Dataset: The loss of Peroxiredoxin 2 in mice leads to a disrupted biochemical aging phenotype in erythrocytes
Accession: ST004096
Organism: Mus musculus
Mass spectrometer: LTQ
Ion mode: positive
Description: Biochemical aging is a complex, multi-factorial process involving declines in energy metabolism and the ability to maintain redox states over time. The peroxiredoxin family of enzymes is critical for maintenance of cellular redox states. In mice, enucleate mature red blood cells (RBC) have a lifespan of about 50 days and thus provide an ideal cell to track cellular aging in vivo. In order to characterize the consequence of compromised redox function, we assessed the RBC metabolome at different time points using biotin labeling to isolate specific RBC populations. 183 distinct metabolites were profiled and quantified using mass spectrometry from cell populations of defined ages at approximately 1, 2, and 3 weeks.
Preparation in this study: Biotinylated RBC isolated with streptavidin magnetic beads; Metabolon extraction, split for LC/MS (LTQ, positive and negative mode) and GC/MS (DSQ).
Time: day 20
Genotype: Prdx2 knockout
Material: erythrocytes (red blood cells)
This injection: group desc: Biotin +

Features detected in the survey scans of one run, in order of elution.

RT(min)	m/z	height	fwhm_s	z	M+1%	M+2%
0.11	394.4	3.6e4	7	-	-	-
0.21	233.3	1.3e4	5	-	-	-
0.22	411.5	1.2e4	11	1	32	11
0.30	106.1	1.2e4	2	-	-	-
0.33	329.8	1.3e4	17	-	-	-
0.43	394.4	3.8e4	10	-	-	-
0.46	411.2	1.2e4	11	-	-	-
0.52	179.0	2.9e4	5	-	-	-
0.52	278.2	1.5e4	4	-	-	-
0.53	164.9	5.6e4	4	-	-	-
0.53	138.2	3.4e4	4	-	-	-
0.53	242.1	9.5e3	4	-	-	-
0.54	120.2	2.0e4	4	-	-	-
0.55	149.0	4.9e4	4	-	-	-
0.55	139.0	4.7e4	5	-	-	-
0.55	106.1	1.7e4	4	-	-	-
0.56	256.1	9.1e3	4	-	-	-
0.56	134.2	1.6e4	5	-	-	-
0.57	216.2	1.3e4	9	-	-	-
0.57	269.1	1.0e4	4	-	-	-
0.58	146.2	5.3e4	5	-	-	-
0.58	335.1	1.0e4	2	-	-	-
0.58	298.2	2.8e4	6	-	-	-
0.58	239.1	2.2e4	4	-	-	-
0.58	289.0	1.4e4	2	-	-	-
0.58	305.0	1.3e4	2	-	-	-
0.58	356.8	1.0e4	2	-	-	-
0.58	388.7	9.6e3	3	-	-	-
0.58	728.4	9.2e3	2	-	-	-
0.58	317.1	9.1e3	2	-	-	-
0.59	173.1	4.7e4	7	-	-	-
0.59	226.3	2.2e4	3	-	-	-
0.59	221.1	1.7e4	3	-	-	-
0.59	524.8	1.3e4	2	-	-	-
0.59	516.7	1.2e4	5	-	-	-
0.60	206.3	2.8e4	2	-	-	-
0.60	498.7	2.4e4	4	-	-	-
0.61	650.5	3.3e4	5	-	-	-
0.61	430.8	2.9e4	4	-	-	-
0.61	667.6	1.4e4	4	-	-	-
0.61	140.1	1.2e4	6	-	-	-
0.61	379.8	1.1e4	4	-	-	-
0.61	904.6	1.1e4	3	-	-	-
0.61	844.8	9.7e3	1	-	-	-
0.61	694.5	9.0e3	5	-	-	-
0.61	734.6	5.0e4	4	-	-	-
0.61	718.6	3.1e4	4	-	-	-
0.61	826.5	2.3e4	4	-	-	-
0.61	668.6	1.8e4	5	-	-	-
0.61	618.5	1.2e4	2	-	-	-
0.62	582.6	5.3e4	5	1	29	-
0.62	802.5	3.2e4	4	-	-	-
0.62	820.5	2.3e4	3	-	-	-
0.62	566.7	2.0e4	5	-	-	-
0.62	634.7	1.9e4	4	-	-	-
0.62	674.7	1.7e4	2	-	-	-
0.62	920.4	1.6e4	3	-	-	-
0.62	869.5	1.5e4	2	-	-	-
0.62	587.9	1.4e4	3	-	-	-
0.62	739.7	1.4e4	4	-	-	-
0.62	944.5	1.2e4	2	-	-	-
0.62	608.8	1.1e4	4	-	-	-
0.62	945.2	9.9e3	4	-	-	-
0.62	709.7	9.5e3	2	-	-	-
0.63	818.5	5.8e4	3	-	-	-
0.63	716.5	5.8e4	3	-	-	-
0.63	428.6	5.7e4	3	-	-	-
0.63	800.5	5.5e4	3	1	32	-
0.63	816.5	3.8e4	2	-	-	-
0.63	817.4	3.7e4	2	-	-	-
0.63	852.5	3.6e4	4	1	34	-
0.63	870.5	3.1e4	2	-	-	-
0.63	884.4	2.8e4	2	1	55	-
0.63	690.8	2.7e4	3	-	-	-
0.63	724.4	2.5e4	3	-	-	-
0.63	555.5	2.4e4	3	-	-	-
0.63	808.6	2.1e4	2	-	-	-
0.63	954.3	1.9e4	3	-	-	-
0.63	380.8	1.8e4	4	-	-	-
0.63	641.4	1.4e4	4	-	-	-
0.63	748.0	1.4e4	3	-	-	-
0.63	376.6	1.2e4	3	-	-	-
0.63	608.2	1.1e4	4	-	-	-
0.63	664.5	6.1e4	2	1	40	-
0.63	412.7	6.0e4	3	1	14	-
0.63	734.5	5.7e4	3	1	30	-
0.63	902.4	5.4e4	3	-	-	-
0.63	732.5	5.3e4	3	1	37	-
0.63	886.5	4.9e4	3	1	33	-
0.63	597.8	3.8e4	3	-	-	-
0.63	749.9	3.7e4	2	-	-	-
0.63	774.6	3.5e4	3	-	-	-
0.63	790.6	3.3e4	2	1	39	-
0.63	433.2	3.2e4	4	1	38	25
0.63	656.6	3.1e4	3	-	-	-
0.63	725.5	3.0e4	1	-	-	-
0.63	690.4	3.0e4	3	-	-	-
0.63	691.6	3.0e4	2	-	-	-
0.63	756.6	2.9e4	3	1	68	-
0.63	934.3	2.6e4	3	-	-	-
